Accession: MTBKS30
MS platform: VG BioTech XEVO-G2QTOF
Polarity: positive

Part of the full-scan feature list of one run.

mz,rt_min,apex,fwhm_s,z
639.255,6.12,2.3e2,3,-
553.261,6.12,2.3e2,1,-
525.224,6.12,1.7e2,3,-
532.339,6.15,6.2e2,5,-
265.157,6.15,2.0e2,3,-
128.950,6.15,1.7e2,7,-
287.235,6.15,1.6e2,3,-
381.134,6.15,3.1e2,3,-
531.215,6.15,2.1e2,5,-
441.309,6.15,1.9e2,11,-
433.234,6.17,2.8e2,7,1
489.278,6.17,1.8e2,4,-
583.227,6.17,1.5e2,6,-
554.251,6.17,1.5e2,11,-
453.258,6.17,4.0e2,3,-
407.287,6.17,3.7e2,5,-
470.270,6.17,2.5e2,3,-
143.106,6.17,1.6e2,4,-
397.133,6.19,6.4e2,4,-
1174.482,6.19,2.3e2,3,-
1153.481,6.19,1.6e2,3,-
517.223,6.20,2.9e2,7,-
423.294,6.20,2.2e2,10,-
489.293,6.20,2.0e2,4,-
269.191,6.20,1.4e2,11,-
1075.529,6.20,4.0e2,5,1
535.215,6.20,2.6e2,7,-
426.313,6.20,1.7e2,7,-
149.933,6.20,1.5e2,11,-
95.085,6.20,1.4e2,9,-
455.276,6.20,1.4e2,8,-
586.272,6.22,5.2e2,6,1
535.236,6.22,5.2e2,8,-
1023.513,6.22,3.3e2,6,-
1121.481,6.22,2.8e2,6,-
449.238,6.22,2.8e2,6,-
1037.488,6.22,2.4e2,7,1
487.263,6.22,2.1e2,10,-
454.256,6.22,2.0e2,10,-
554.233,6.22,2.0e2,7,-
536.225,6.22,1.7e2,6,-
615.311,6.24,5.3e2,4,-
607.201,6.24,5.2e2,6,1
515.204,6.24,5.1e2,6,1
365.139,6.24,5.0e2,7,-
1119.480,6.24,4.1e2,6,-
1055.528,6.24,3.8e2,6,1
515.222,6.24,2.6e2,6,-
425.167,6.24,2.4e2,6,-
107.085,6.24,2.1e2,9,-
455.269,6.24,2.0e2,8,-
239.177,6.24,1.6e2,5,-
268.179,6.24,1.6e2,6,-
521.128,6.24,1.5e2,6,-
585.245,6.28,1.9e2,9,-
363.125,6.29,4.2e2,6,-
295.230,6.29,2.3e2,7,-
585.256,6.29,1.5e2,7,-
565.208,6.30,1.5e2,2,-
407.259,6.30,1.4e2,7,-
707.367,6.31,6.2e2,3,1
449.224,6.31,2.4e2,1,-
528.296,6.31,2.1e2,6,-
169.120,6.31,1.8e2,8,-
584.252,6.31,1.5e2,7,-
447.211,6.31,5.4e2,3,-
553.241,6.31,3.0e2,2,-
465.227,6.31,2.4e2,10,-
531.199,6.31,1.9e2,10,-
525.271,6.31,1.6e2,3,-
112.519,6.32,1.6e2,2,-
293.212,6.32,1.4e2,5,-
130.969,6.32,1.4e2,3,-
123.078,6.32,2.5e2,4,-
553.255,6.32,1.8e2,3,-
139.989,6.32,1.4e2,10,-
425.272,6.33,3.1e2,9,-
506.193,6.33,1.7e2,4,-
141.984,6.33,1.6e2,3,-
327.223,6.33,1.5e2,2,-
147.929,6.33,1.3e2,12,-
90.506,6.33,3.0e2,2,-
163.038,6.33,2.1e2,2,-
130.010,6.33,1.8e2,1,-
149.929,6.33,1.8e2,2,-
265.157,6.33,1.6e2,8,-
123.115,6.33,1.5e2,4,-
751.421,6.33,3.3e2,2,1
487.280,6.33,1.6e2,11,-
409.307,6.34,4.4e2,3,1
567.221,6.34,3.7e2,3,-
571.371,6.34,2.9e2,2,-
111.520,6.34,2.3e2,1,-
223.169,6.34,1.7e2,2,-
158.001,6.34,5.2e2,5,-
409.313,6.34,2.5e2,6,-
447.225,6.34,1.5e2,1,-
534.339,6.35,6.3e2,2,-
169.124,6.35,2.4e2,2,-
978.586,6.35,2.3e2,3,-
707.349,6.35,1.8e2,2,-
532.339,6.35,1.7e2,4,-
277.217,6.35,1.5e2,3,-
110.020,6.36,3.5e2,7,-
573.357,6.36,2.1e2,1,-
979.557,6.36,1.8e2,2,-
169.972,6.36,1.5e2,4,-
425.317,6.36,1.4e2,3,-
737.335,6.36,1.3e2,3,-
977.552,6.36,3.7e2,4,-
128.950,6.36,3.1e2,3,-
532.319,6.36,2.3e2,2,-
130.965,6.36,1.9e2,12,-
102.012,6.36,1.3e2,13,-
977.574,6.37,3.6e2,2,-
977.537,6.37,3.1e2,3,-
535.353,6.37,2.4e2,3,-
186.981,6.37,1.7e2,5,-
528.243,6.37,1.6e2,3,-
552.232,6.37,1.5e2,2,-
648.335,6.38,3.2e2,4,-
487.270,6.38,3.0e2,6,-
614.315,6.39,4.0e2,5,-
293.212,6.39,2.8e2,5,-
975.535,6.39,2.1e2,6,1
976.553,6.39,1.4e2,4,-
269.192,6.39,2.2e2,5,-
185.154,6.39,1.6e2,4,-
323.199,6.39,1.4e2,4,-
197.155,6.40,1.5e2,8,-
518.304,6.40,1.4e2,4,-
269.178,6.40,1.3e2,7,-
532.328,6.43,5.4e2,6,-
130.008,6.43,2.7e2,4,-
190.960,6.43,2.2e2,5,-
169.977,6.43,2.0e2,4,-
530.313,6.43,1.8e2,5,-
389.254,6.43,1.4e2,4,-
109.102,6.43,1.4e2,6,-
158.004,6.44,4.0e2,3,-
505.295,6.44,3.1e2,5,-
526.224,6.44,2.4e2,5,-
169.124,6.44,1.5e2,3,-
407.303,6.45,2.5e2,2,-
433.245,6.45,2.2e2,3,-
295.227,6.45,2.1e2,2,-
309.179,6.45,1.3e2,3,-
516.219,6.45,5.7e2,4,-
441.298,6.45,3.1e2,5,-
130.965,6.45,2.0e2,5,-
407.285,6.45,1.7e2,2,-
650.328,6.45,1.3e2,4,-
433.228,6.46,2.6e2,3,-
657.364,6.46,2.2e2,2,-
680.396,6.46,1.7e2,1,-
391.302,6.46,1.4e2,2,-
552.239,6.46,1.3e2,2,1
583.215,6.46,1.6e2,7,-
581.250,6.46,1.3e2,2,-
657.355,6.47,2.3e2,2,-
517.198,6.47,1.9e2,2,-
112.518,6.47,1.7e2,5,-
188.960,6.47,1.5e2,14,-
143.040,6.47,1.3e2,2,-
125.093,6.47,2.2e2,1,-
487.263,6.47,1.4e2,3,-
443.321,6.48,3.8e2,2,-
567.225,6.48,2.2e2,2,-
148.063,6.48,1.9e2,2,-
153.127,6.48,3.8e2,9,-
102.034,6.48,1.5e2,7,-
141.983,6.48,1.4e2,2,-
709.379,6.48,3.9e2,3,-
443.315,6.48,3.6e2,10,-
782.390,6.48,2.1e2,2,-
171.139,6.48,2.0e2,4,-
130.004,6.48,2.0e2,9,-
183.100,6.48,2.0e2,3,-
441.289,6.48,1.9e2,2,-
443.334,6.48,1.3e2,2,-
457.291,6.49,4.2e2,4,-
265.152,6.49,2.2e2,3,-
163.037,6.49,1.8e2,7,-
183.104,6.49,1.7e2,3,-
199.172,6.49,1.4e2,2,-
255.063,6.49,2.5e2,3,-
90.504,6.49,2.2e2,3,-
710.371,6.49,1.7e2,2,-
470.268,6.49,1.5e2,4,-
709.391,6.50,2.6e2,3,-
407.298,6.50,1.9e2,7,-
426.318,6.50,1.6e2,7,-
437.265,6.52,5.5e2,6,-
417.245,6.52,4.5e2,7,-
125.096,6.52,3.9e2,4,-
419.253,6.52,2.2e2,6,-
941.523,6.52,1.9e2,6,-
588.281,6.52,1.7e2,4,-
751.393,6.52,1.4e2,4,-
943.538,6.52,1.3e2,6,-
